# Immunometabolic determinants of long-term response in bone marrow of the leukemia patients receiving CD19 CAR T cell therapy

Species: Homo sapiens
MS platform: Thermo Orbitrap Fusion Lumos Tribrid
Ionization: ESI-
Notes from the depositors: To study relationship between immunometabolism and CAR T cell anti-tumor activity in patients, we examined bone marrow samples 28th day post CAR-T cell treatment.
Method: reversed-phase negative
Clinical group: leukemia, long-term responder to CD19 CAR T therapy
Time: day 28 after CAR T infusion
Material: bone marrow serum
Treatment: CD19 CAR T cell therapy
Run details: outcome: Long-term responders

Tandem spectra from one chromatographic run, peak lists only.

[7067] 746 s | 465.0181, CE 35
92.9952,16; 94.9942,9; 96.9595,100; 100.9331,12; 108.9901,11; 112.9849,14; 116.9952,11; 128.9960,10; 146.9870,14; 154.9921,10; 170.9866,9; 178.9922,11; 204.9886,10; 214.9923,15; 216.9886,11; 220.9834,9; 228.9888,20; 234.9986,10; 244.9839,10; 250.9928,11; 252.9883,39; 255.0040,15; 256.9834,13; 264.9892,9; 266.9850,16; 272.9945,39; 276.9890,10; 280.9830,40; 290.9852,15; 293.0010,10; 294.9803,11; 300.9894,58; 318.9799,10; 320.9958,39; 340.9817,13; 341.0017,22

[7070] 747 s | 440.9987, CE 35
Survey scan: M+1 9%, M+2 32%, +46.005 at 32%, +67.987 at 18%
68.9953,12; 92.9952,11; 100.9331,13; 108.9900,10; 112.9849,13; 116.9951,40; 128.9961,7; 130.9919,8; 146.9867,11; 154.9921,10; 170.9870,8; 178.9921,7; 180.9895,7; 192.9890,9; 200.9972,7; 204.9891,8; 208.9838,7; 212.9965,7; 216.9880,10; 228.9891,10; 240.9881,12; 252.9898,10; 264.9882,11; 266.9849,75; 268.9831,14; 272.9951,8; 290.9861,8; 292.9839,7; 314.9854,15; 316.9617,7; 316.9821,100; 317.0029,9; 336.9884,33; 340.9827,11; 356.9946,7; 380.9762,7

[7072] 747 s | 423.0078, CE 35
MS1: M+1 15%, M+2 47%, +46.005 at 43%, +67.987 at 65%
68.9953,11; 92.9952,17; 100.9331,12; 112.9850,9; 116.9953,13; 128.9961,10; 146.9869,11; 154.9918,12; 170.9872,8; 180.9890,8; 192.9890,8; 194.9869,6; 204.9890,10; 228.9887,14; 230.9863,13; 240.9888,8; 242.9856,8; 244.9843,6; 248.9954,14; 250.9927,12; 255.0044,6; 256.9832,7; 266.9852,15; 270.9985,6; 278.9848,100; 290.9852,7; 292.9813,6; 294.9815,7; 294.9996,6; 298.9914,62; 302.9864,6; 314.9854,11; 316.9820,8; 318.9973,23; 342.9799,10; 382.9928,7

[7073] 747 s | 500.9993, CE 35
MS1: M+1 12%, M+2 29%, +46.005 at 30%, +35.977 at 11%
68.9953,14; 92.9952,15; 108.9900,12; 112.9850,24; 146.9866,11; 154.9919,15; 170.9867,16; 182.9867,11; 192.9888,13; 204.9885,19; 214.9925,15; 216.9886,23; 228.9885,26; 232.9836,14; 240.9886,25; 248.9954,21; 252.9893,15; 260.9952,17; 266.9853,20; 269.0017,12; 276.9882,34; 278.9850,20; 284.9948,12; 287.0101,13; 290.9850,100; 296.9947,78; 306.9806,19; 310.9914,26; 317.0008,83; 328.9820,28; 332.9955,13; 337.0072,47; 356.9767,49; 357.0131,35; 376.9827,19; 377.0191,11

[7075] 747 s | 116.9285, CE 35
66.9985,1; 73.0290,4; 99.9252,100; 100.9253,8; 116.9279,62

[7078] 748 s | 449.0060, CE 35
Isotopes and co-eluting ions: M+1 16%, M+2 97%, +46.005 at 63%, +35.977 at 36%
68.9953,35; 92.9951,62; 108.9901,43; 116.9952,54; 128.9960,35; 140.9957,40; 146.9868,55; 152.9961,44; 154.9918,46; 170.9867,56; 178.9921,45; 182.9867,49; 186.9979,45; 190.9920,55; 204.9888,37; 210.9979,38; 214.9922,42; 216.9885,45; 218.9865,49; 228.9884,87; 238.9927,39; 240.9885,68; 248.9944,37; 256.9831,100; 260.9950,45; 264.9888,37; 266.9853,42; 276.9893,42; 278.9852,73; 281.0011,44; 284.9775,49; 284.9947,59; 302.9858,35; 304.9840,53; 305.0015,48; 340.9820,41

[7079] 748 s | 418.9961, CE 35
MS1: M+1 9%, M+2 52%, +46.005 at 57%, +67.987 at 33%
68.9953,27; 92.9952,26; 108.9901,32; 112.9850,29; 116.9953,16; 128.9960,20; 130.9917,18; 142.9921,19; 146.9865,21; 154.9919,45; 166.9921,15; 170.9866,22; 178.9917,39; 182.9865,14; 192.9888,27; 198.9986,15; 202.9926,15; 204.9891,17; 214.9916,19; 216.9885,50; 222.9984,15; 228.9884,98; 234.9980,38; 244.9833,25; 246.9986,15; 248.9946,27; 255.0042,41; 264.9898,21; 266.9849,100; 269.0011,14; 275.0094,14; 290.9857,25; 294.9798,61; 314.9861,43; 318.9793,24; 338.9868,16

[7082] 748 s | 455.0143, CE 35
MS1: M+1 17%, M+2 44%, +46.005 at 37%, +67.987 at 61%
68.9953,11; 92.9952,10; 100.9333,6; 108.9901,8; 112.9850,14; 128.9961,6; 130.9921,7; 146.9868,12; 154.9919,9; 170.9869,10; 178.9929,7; 180.9895,7; 182.9865,7; 186.9984,11; 192.9890,13; 204.9888,9; 216.9890,10; 228.9903,6; 234.9980,7; 240.9891,14; 242.9872,7; 254.9855,8; 258.9996,7; 262.9935,7; 266.9865,8; 270.9819,6; 286.9934,7; 288.9898,7; 290.9857,100; 304.9833,10; 310.9922,60; 326.9857,7; 328.9826,8; 330.9983,34; 351.0055,9; 354.9811,7

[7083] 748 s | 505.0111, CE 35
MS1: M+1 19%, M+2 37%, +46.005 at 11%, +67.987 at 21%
68.9954,6; 94.9945,6; 108.9902,7; 112.9850,12; 128.9964,7; 146.9871,7; 170.9868,6; 182.9875,6; 204.9894,7; 216.9891,9; 219.0045,9; 236.9954,9; 244.9839,6; 246.9987,6; 248.9954,8; 252.9903,7; 254.9855,6; 257.0028,7; 264.9891,11; 266.9859,7; 268.9836,7; 272.9968,7; 274.9933,7; 288.9902,7; 290.9857,31; 292.9838,11; 296.9957,7; 310.9927,10; 312.9906,7; 317.0023,6; 318.9809,7; 336.9908,7; 340.9823,100; 360.9887,51; 380.9948,22; 401.0008,10

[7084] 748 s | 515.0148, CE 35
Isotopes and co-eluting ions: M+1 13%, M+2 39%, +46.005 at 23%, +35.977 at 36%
92.9953,15; 112.9849,29; 154.9917,17; 164.9963,18; 166.9924,20; 170.9867,21; 182.9867,19; 186.9982,19; 204.9892,19; 210.9980,16; 216.9889,18; 228.9888,30; 240.9888,17; 243.0047,16; 248.9947,20; 252.9888,22; 260.9957,19; 264.9884,45; 270.9983,32; 272.9951,17; 278.9852,20; 281.0003,17; 284.9947,47; 290.9869,16; 291.0043,35; 302.9853,78; 305.0017,33; 311.0104,33; 322.9917,51; 330.9799,100; 331.0170,22; 342.9979,15; 350.9857,89; 351.0231,22; 370.9921,41; 390.9984,28

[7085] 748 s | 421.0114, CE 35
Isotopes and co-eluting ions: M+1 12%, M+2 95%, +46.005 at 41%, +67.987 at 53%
68.9953,39; 92.9952,59; 94.9943,25; 108.9900,37; 112.9851,34; 116.9952,54; 128.9961,54; 132.9899,31; 140.9960,29; 146.9869,47; 152.9960,48; 154.9919,49; 158.9868,31; 170.9868,56; 173.0022,56; 178.9925,62; 180.9891,33; 182.9866,28; 192.9886,37; 202.9927,28; 204.9888,29; 205.0083,26; 210.9982,27; 216.9884,28; 226.9926,29; 228.9885,100; 248.9947,49; 256.9833,95; 264.9884,26; 266.9851,50; 276.9894,63; 290.9848,28; 292.9833,27; 296.9956,49; 316.9824,44; 340.9819,58

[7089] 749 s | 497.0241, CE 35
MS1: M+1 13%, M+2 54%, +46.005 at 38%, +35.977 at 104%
92.9951,35; 108.9899,24; 112.9849,29; 146.9866,25; 154.9920,20; 170.9863,27; 182.9864,24; 190.9921,23; 204.9884,30; 210.9978,27; 216.9888,24; 226.9927,25; 228.9884,25; 240.9883,29; 244.9841,19; 246.9978,29; 256.9831,28; 264.9882,66; 267.0033,28; 268.9832,19; 273.0132,26; 278.9854,24; 282.9982,19; 284.9944,62; 287.0105,25; 292.9828,77; 302.9855,21; 305.0009,46; 306.9799,37; 312.9894,97; 326.9852,19; 332.9957,100; 352.9808,21; 353.0014,41; 373.0093,18; 376.9808,22

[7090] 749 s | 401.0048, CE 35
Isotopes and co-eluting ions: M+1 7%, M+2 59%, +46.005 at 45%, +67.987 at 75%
68.9953,26; 92.9952,35; 94.9943,20; 108.9901,44; 112.9850,41; 116.9951,37; 132.9899,18; 140.9953,19; 146.9867,22; 152.9962,18; 154.9921,36; 161.0015,16; 164.9958,21; 166.9921,19; 170.9870,27; 178.9923,26; 182.9866,24; 190.9920,36; 197.0018,15; 204.9892,21; 210.9982,24; 216.9884,24; 217.0074,16; 228.9885,100; 244.9837,29; 246.9987,17; 248.9948,43; 252.9888,29; 256.9832,98; 266.9851,24; 276.9892,61; 290.9857,20; 296.9955,25; 300.9900,18; 320.9953,18; 340.9821,41

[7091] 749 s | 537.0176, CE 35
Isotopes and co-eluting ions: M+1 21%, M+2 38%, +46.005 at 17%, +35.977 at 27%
68.9954,7; 92.9952,7; 94.9947,7; 100.9330,11; 108.9900,10; 112.9850,17; 128.9965,8; 146.9868,7; 170.9872,7; 185.0025,8; 192.9894,7; 216.9894,7; 228.9885,10; 236.9968,7; 240.9891,8; 248.9955,13; 252.9890,9; 266.9855,11; 278.9856,12; 280.9833,7; 296.9954,9; 300.9902,7; 302.9856,22; 304.9831,12; 306.9992,8; 313.0094,7; 316.9839,8; 322.9916,14; 324.9915,7; 328.9815,7; 342.9987,7; 352.9818,100; 366.9791,7; 372.9878,67; 392.9944,29; 413.0009,12

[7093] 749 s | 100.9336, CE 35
57.0342,1; 83.9303,61; 100.9330,100

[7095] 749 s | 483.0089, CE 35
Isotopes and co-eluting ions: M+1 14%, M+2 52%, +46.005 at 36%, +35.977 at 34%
92.9952,16; 94.9945,12; 108.9901,17; 112.9850,14; 146.9869,18; 154.9920,16; 170.9866,21; 178.9922,15; 192.9887,13; 202.9924,15; 204.9886,19; 214.9924,13; 216.9883,23; 222.9986,16; 228.9887,18; 232.9830,13; 236.9950,12; 240.9887,23; 244.9832,16; 248.9946,12; 252.9884,39; 258.9982,14; 264.9892,12; 266.9854,19; 268.9829,30; 272.9945,34; 279.0038,40; 288.9890,16; 290.9852,99; 299.0105,22; 310.9916,23; 318.9800,100; 319.0167,15; 338.9861,58; 358.9922,36; 378.9985,16

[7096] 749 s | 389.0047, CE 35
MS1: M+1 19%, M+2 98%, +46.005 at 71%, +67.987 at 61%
68.9953,32; 92.9952,74; 94.9945,19; 108.9901,36; 112.9849,35; 116.9952,39; 120.9900,53; 128.9958,41; 130.9919,29; 132.9898,35; 140.9960,34; 142.9918,32; 146.9867,42; 152.9960,62; 154.9920,33; 161.0024,80; 162.9982,39; 166.9920,30; 170.9865,58; 173.0019,36; 178.9920,67; 180.9886,24; 194.9866,35; 198.9978,27; 204.9891,31; 214.9924,28; 216.9884,100; 219.0047,22; 236.9951,40; 244.9831,57; 254.9857,25; 264.9893,61; 280.9838,25; 288.9893,19; 304.9815,21; 328.9819,41

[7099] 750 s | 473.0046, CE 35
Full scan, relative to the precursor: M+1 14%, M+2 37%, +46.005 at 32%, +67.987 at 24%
68.9954,7; 87.0083,8; 92.9953,11; 94.9945,7; 100.9332,6; 108.9900,7; 112.9850,12; 128.9962,8; 146.9870,9; 170.9870,8; 192.9890,6; 204.9888,14; 205.1590,9; 216.9889,9; 224.9958,8; 232.9843,7; 233.0034,6; 240.9892,7; 248.9964,8; 252.9890,10; 260.9960,6; 264.9893,9; 265.0083,8; 268.9831,7; 276.9891,10; 278.9854,21; 284.9954,7; 298.9919,14; 300.9899,8; 306.9811,8; 328.9603,6; 328.9826,100; 348.9887,46; 352.9832,6; 364.9826,7; 368.9950,12

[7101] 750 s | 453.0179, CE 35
68.9953,29; 92.9952,37; 94.9945,23; 108.9900,20; 112.9850,81; 116.9953,27; 120.9900,31; 128.9962,27; 142.9920,26; 146.9870,35; 152.9960,23; 154.9920,31; 158.9868,28; 170.9867,43; 178.9926,34; 182.9866,22; 186.9982,45; 190.9922,24; 192.9886,32; 198.9982,30; 204.9886,46; 210.9984,22; 214.9927,30; 216.9882,31; 228.9892,26; 232.9838,29; 240.9885,75; 248.9948,20; 260.9944,30; 268.9831,100; 278.9849,28; 288.9896,61; 304.9844,20; 308.9959,42; 328.9820,51; 352.9810,23

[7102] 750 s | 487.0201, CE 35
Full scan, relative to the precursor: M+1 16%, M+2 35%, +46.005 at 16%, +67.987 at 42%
92.9952,8; 108.9902,6; 112.9850,9; 128.9960,8; 130.9920,6; 146.9868,9; 154.9918,8; 170.9866,9; 180.9889,6; 202.9932,6; 204.9889,9; 216.9888,14; 219.0043,7; 220.9838,9; 222.9983,6; 228.9888,8; 236.9954,6; 250.9930,8; 252.9890,8; 254.9860,8; 264.9894,7; 266.9851,22; 270.9985,7; 272.9944,15; 274.9922,7; 278.9868,7; 290.9857,7; 293.0013,6; 300.9889,6; 302.9853,95; 316.9818,15; 322.9915,100; 323.0132,7; 340.9822,6; 342.9976,43; 363.0038,26

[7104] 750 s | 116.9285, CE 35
66.9986,2; 73.0290,5; 99.9252,100; 100.9254,8; 116.9279,57

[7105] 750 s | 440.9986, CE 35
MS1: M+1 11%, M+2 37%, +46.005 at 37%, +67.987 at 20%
68.9953,10; 92.9952,13; 100.9331,10; 112.9849,13; 116.9951,31; 128.9963,7; 140.9959,7; 146.9870,10; 154.9917,9; 180.9888,10; 192.9890,9; 202.9925,7; 204.9887,7; 205.0077,7; 212.9963,7; 216.9892,9; 228.9887,13; 230.9870,7; 233.0029,8; 240.9883,13; 250.9930,7; 252.9897,8; 253.0079,7; 257.0038,6; 264.9891,9; 266.9850,72; 268.9831,18; 272.9955,8; 292.9831,7; 312.9899,6; 314.9857,12; 316.9820,100; 336.9881,37; 340.9833,6; 356.9938,12; 380.9766,7

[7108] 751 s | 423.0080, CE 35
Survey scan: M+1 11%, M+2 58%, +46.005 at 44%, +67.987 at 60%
68.9953,11; 92.9952,14; 100.9331,11; 108.9900,10; 112.9850,13; 116.9952,12; 128.9963,9; 130.9921,7; 142.9922,7; 146.9869,11; 152.9960,7; 154.9922,10; 166.9926,7; 170.9865,11; 185.0023,7; 190.9926,8; 192.9885,13; 202.9924,7; 204.9888,13; 228.9890,13; 230.9865,8; 242.9854,8; 248.9947,16; 250.9928,11; 266.9856,15; 274.9929,9; 276.9887,7; 278.9849,100; 298.9918,64; 302.9861,8; 314.9850,12; 316.9828,11; 318.9974,21; 342.9793,13; 362.9868,10; 423.0071,11

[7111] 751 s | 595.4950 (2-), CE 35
178.2934,1; 279.2318,6; 281.2473,1; 295.2272,1; 297.2426,4; 313.2379,2; 315.2532,7; 342.9799,1; 346.9924,1; 350.9857,1; 370.9914,1; 390.9977,1; 411.0065,1; 431.0091,1; 515.4818,2; 559.4711,4; 575.0149,1; 577.4818,12; 595.4923,100

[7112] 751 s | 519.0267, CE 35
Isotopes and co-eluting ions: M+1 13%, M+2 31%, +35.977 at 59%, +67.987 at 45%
68.9954,8; 92.9954,9; 94.9944,8; 100.9331,11; 108.9900,9; 112.9850,20; 146.9868,12; 154.9919,11; 170.9872,8; 204.9885,11; 214.9924,10; 216.9890,10; 228.9889,11; 231.0044,8; 240.9890,9; 248.9950,11; 254.9854,14; 258.9980,9; 264.9884,12; 266.9854,15; 278.9847,16; 281.0007,8; 284.9946,14; 286.9920,11; 290.9857,12; 302.9849,9; 304.9832,8; 305.0017,12; 306.9994,9; 310.9928,8; 314.9855,100; 328.9818,30; 334.9914,99; 354.9974,65; 375.0033,43; 395.0098,17

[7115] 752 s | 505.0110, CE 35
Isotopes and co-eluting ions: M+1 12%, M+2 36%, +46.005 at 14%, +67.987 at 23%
68.9953,6; 94.9942,7; 100.9332,5; 108.9902,5; 112.9850,11; 146.9868,7; 170.9871,5; 192.9891,6; 204.9891,7; 216.9888,9; 219.0049,8; 220.9837,5; 228.9897,4; 236.9951,5; 240.9893,6; 242.9865,4; 248.9962,7; 252.9894,6; 254.9853,5; 264.9893,8; 266.9860,6; 272.9958,6; 273.0146,5; 274.9931,5; 284.9962,5; 290.9859,27; 292.9834,6; 310.9918,6; 316.9836,6; 317.0026,5; 318.9805,6; 330.9989,5; 340.9824,100; 360.9886,36; 380.9947,22; 401.0024,7

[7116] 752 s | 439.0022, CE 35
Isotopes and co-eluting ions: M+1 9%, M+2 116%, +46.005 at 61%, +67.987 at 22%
92.9952,55; 108.9901,31; 112.9849,40; 128.9962,31; 130.9918,26; 132.9900,28; 142.9919,43; 146.9868,44; 152.9961,39; 154.9919,55; 158.9869,24; 161.0022,25; 170.9867,84; 173.0023,27; 178.9924,42; 180.9891,24; 182.9866,37; 186.9981,36; 190.9928,25; 192.9886,65; 202.9928,27; 204.9885,50; 216.9888,49; 222.9989,33; 228.9887,81; 236.9950,24; 244.9832,28; 248.9951,38; 264.9893,27; 266.9852,100; 270.9987,28; 290.9861,24; 294.9804,71; 314.9865,54; 334.9932,25; 338.9857,33

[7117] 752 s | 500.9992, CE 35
68.9954,13; 92.9953,15; 108.9901,11; 112.9849,17; 130.9920,13; 154.9919,13; 170.9867,13; 178.9924,12; 182.9867,12; 186.9985,13; 190.9924,12; 192.9887,14; 202.9927,11; 204.9887,16; 216.9888,21; 226.9931,11; 228.9888,20; 240.9887,29; 248.9951,16; 252.9891,13; 260.9951,15; 266.9852,13; 268.9836,12; 276.9882,26; 278.9850,18; 290.9851,100; 296.9948,77; 306.9806,17; 310.9916,18; 317.0011,60; 328.9822,39; 337.0069,46; 348.9881,11; 356.9766,58; 357.0131,22; 376.9828,28

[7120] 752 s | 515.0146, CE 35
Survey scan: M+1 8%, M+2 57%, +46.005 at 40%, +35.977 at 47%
68.9952,19; 92.9952,32; 108.9901,21; 112.9849,30; 146.9869,21; 170.9864,22; 204.9886,21; 210.9984,22; 216.9886,20; 220.9837,17; 222.9984,21; 228.9888,35; 231.0047,23; 234.9985,21; 246.9990,17; 248.9944,21; 255.0042,24; 264.9883,49; 266.9859,21; 272.9947,22; 278.9852,20; 284.9947,42; 291.0042,33; 300.9896,28; 302.9850,100; 305.0011,35; 306.9807,17; 311.0104,26; 322.9911,52; 330.9798,83; 331.0165,19; 342.9979,22; 350.9858,90; 351.0233,17; 370.9917,51; 390.9984,24

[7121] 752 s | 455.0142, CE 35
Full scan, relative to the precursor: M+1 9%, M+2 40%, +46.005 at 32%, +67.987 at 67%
68.9953,10; 92.9953,15; 100.9331,9; 108.9902,10; 112.9851,14; 128.9963,9; 130.9921,10; 142.9922,7; 146.9869,14; 154.9921,11; 170.9868,12; 180.9900,9; 186.9984,11; 192.9889,14; 204.9888,12; 214.9929,8; 216.9892,10; 222.9995,7; 226.9924,7; 228.9896,7; 240.9890,16; 242.9861,11; 254.9859,12; 260.9955,8; 262.9932,11; 266.9864,11; 278.9861,9; 281.0012,10; 290.9857,100; 304.9828,14; 310.9924,61; 326.9862,9; 328.9829,10; 330.9986,37; 351.0056,12; 374.9874,12

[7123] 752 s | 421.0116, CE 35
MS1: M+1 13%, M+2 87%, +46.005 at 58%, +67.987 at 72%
68.9953,36; 92.9952,72; 108.9900,36; 112.9850,44; 116.9952,45; 120.9902,35; 128.9961,57; 130.9919,29; 132.9900,33; 140.9953,30; 142.9919,28; 146.9868,62; 152.9961,63; 154.9917,40; 161.0023,38; 164.9960,32; 170.9867,54; 173.0022,35; 178.9923,55; 180.9886,28; 190.9919,34; 192.9886,39; 204.9884,36; 205.0082,36; 210.9983,37; 216.9888,27; 228.9886,100; 246.9986,29; 248.9949,57; 256.9833,71; 266.9850,61; 276.9893,75; 290.9856,33; 296.9955,45; 316.9820,34; 340.9818,61

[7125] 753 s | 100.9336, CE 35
57.0342,1; 83.9303,59; 100.9330,100

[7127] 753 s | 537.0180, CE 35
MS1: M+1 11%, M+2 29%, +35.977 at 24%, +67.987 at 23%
68.9954,7; 92.9953,7; 94.9945,9; 100.9331,8; 112.9850,12; 128.9964,6; 146.9871,10; 180.9903,7; 182.9866,7; 204.9894,8; 220.9840,8; 228.9890,8; 244.9845,7; 245.0015,7; 248.9952,9; 266.9858,9; 274.9931,6; 276.9903,6; 278.9861,11; 284.9965,8; 289.0087,8; 298.9923,7; 300.9904,6; 302.9860,26; 304.9839,7; 305.0026,7; 306.9995,8; 313.0094,7; 316.9825,7; 322.9916,19; 324.9901,12; 328.9828,7; 352.9822,100; 372.9883,52; 392.9945,28; 413.0013,11

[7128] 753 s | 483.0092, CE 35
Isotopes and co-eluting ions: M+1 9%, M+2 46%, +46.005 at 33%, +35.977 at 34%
68.9953,19; 92.9953,19; 108.9901,18; 112.9850,20; 128.9962,15; 146.9868,21; 154.9917,17; 170.9868,18; 178.9926,17; 182.9867,14; 190.9924,15; 204.9890,15; 210.9978,18; 216.9882,29; 220.9835,14; 222.9979,18; 228.9890,19; 240.9888,25; 252.9883,42; 258.9984,14; 264.9894,16; 266.9854,22; 268.9831,21; 272.9947,39; 279.0042,30; 288.9897,20; 290.9853,100; 293.0012,17; 299.0109,24; 310.9916,23; 314.9855,16; 318.9800,100; 319.0169,15; 338.9863,67; 358.9921,49; 378.9988,23

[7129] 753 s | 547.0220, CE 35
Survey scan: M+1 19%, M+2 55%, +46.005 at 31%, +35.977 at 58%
108.9901,18; 112.9850,23; 146.9867,22; 170.9867,19; 178.9922,20; 182.9866,18; 216.9885,25; 228.9890,22; 240.9888,21; 243.0041,20; 244.9835,18; 256.9835,23; 264.9891,29; 266.9858,25; 272.9955,20; 276.9882,34; 278.9851,18; 282.9983,22; 284.9952,23; 290.9853,31; 296.9950,31; 303.0044,37; 305.0017,19; 306.9803,19; 312.9897,18; 314.9856,87; 317.0013,27; 323.0102,43; 334.9917,42; 342.9798,100; 343.0173,18; 354.9979,19; 362.9861,73; 363.0225,18; 382.9923,68; 402.9984,29

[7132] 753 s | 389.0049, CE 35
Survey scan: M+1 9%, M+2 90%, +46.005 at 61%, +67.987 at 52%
68.9953,35; 92.9952,71; 94.9945,21; 108.9900,21; 112.9850,40; 116.9952,31; 120.9900,32; 128.9958,42; 130.9920,24; 132.9901,26; 140.9958,22; 142.9919,29; 146.9869,36; 152.9961,48; 154.9917,29; 161.0023,32; 162.9983,23; 166.9921,32; 170.9867,42; 173.0021,31; 178.9921,66; 186.9978,19; 190.9930,21; 192.9888,24; 194.9866,48; 198.9978,24; 204.9890,33; 214.9928,52; 216.9885,100; 219.0044,19; 236.9947,44; 244.9832,57; 255.0047,19; 264.9891,46; 304.9826,20; 328.9823,46

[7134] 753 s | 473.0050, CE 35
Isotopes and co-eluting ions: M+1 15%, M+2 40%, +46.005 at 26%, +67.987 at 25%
68.9953,9; 87.0083,6; 92.9954,7; 94.9945,8; 108.9901,7; 112.9849,12; 128.9960,11; 132.9901,6; 146.9868,8; 170.9865,9; 180.9897,9; 192.9892,8; 204.9887,11; 205.1586,15; 210.9996,6; 216.9894,6; 224.9955,6; 240.9896,6; 245.0023,8; 252.9894,8; 262.9929,6; 264.9890,9; 266.9856,6; 268.9846,7; 272.9949,6; 276.9893,6; 278.9855,19; 280.9833,7; 284.9956,8; 289.0081,6; 298.9928,10; 300.9901,6; 328.9825,100; 348.9886,43; 352.9832,6; 368.9941,16

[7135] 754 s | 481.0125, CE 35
92.9952,46; 94.9943,46; 108.9900,34; 112.9850,40; 128.9960,33; 152.9959,34; 154.9919,39; 170.9867,50; 178.9923,30; 182.9866,41; 202.9924,45; 204.9891,35; 209.0023,30; 214.9924,34; 216.9888,37; 222.9982,33; 240.9885,72; 250.9928,43; 252.9886,50; 255.2320,63; 266.9859,31; 268.9829,100; 272.9944,64; 276.9884,44; 283.2629,35; 288.9891,59; 290.9854,96; 293.0012,46; 296.9782,41; 296.9949,60; 308.9958,32; 314.9850,45; 316.9835,48; 317.0013,39; 336.9905,45; 356.9767,40

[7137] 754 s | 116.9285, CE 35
66.9985,1; 73.0290,3; 99.9252,100; 100.9254,8; 116.9279,45

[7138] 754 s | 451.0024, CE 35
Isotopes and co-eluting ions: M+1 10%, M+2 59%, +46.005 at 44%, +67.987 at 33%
92.9952,28; 108.9900,22; 112.9849,28; 146.9868,21; 154.9919,24; 166.9921,16; 170.9867,22; 178.9920,15; 182.9867,18; 186.9982,22; 190.9925,16; 192.9884,17; 202.9926,17; 204.9885,30; 210.9983,18; 216.9889,22; 220.9837,16; 228.9888,26; 231.0043,16; 232.9833,15; 240.9886,71; 246.9978,30; 248.9947,19; 254.9858,19; 256.9832,15; 260.9947,31; 266.9867,18; 267.0039,36; 278.9850,77; 281.0006,19; 282.9987,16; 287.0103,32; 298.9919,26; 306.9802,100; 326.9863,53; 346.9922,33
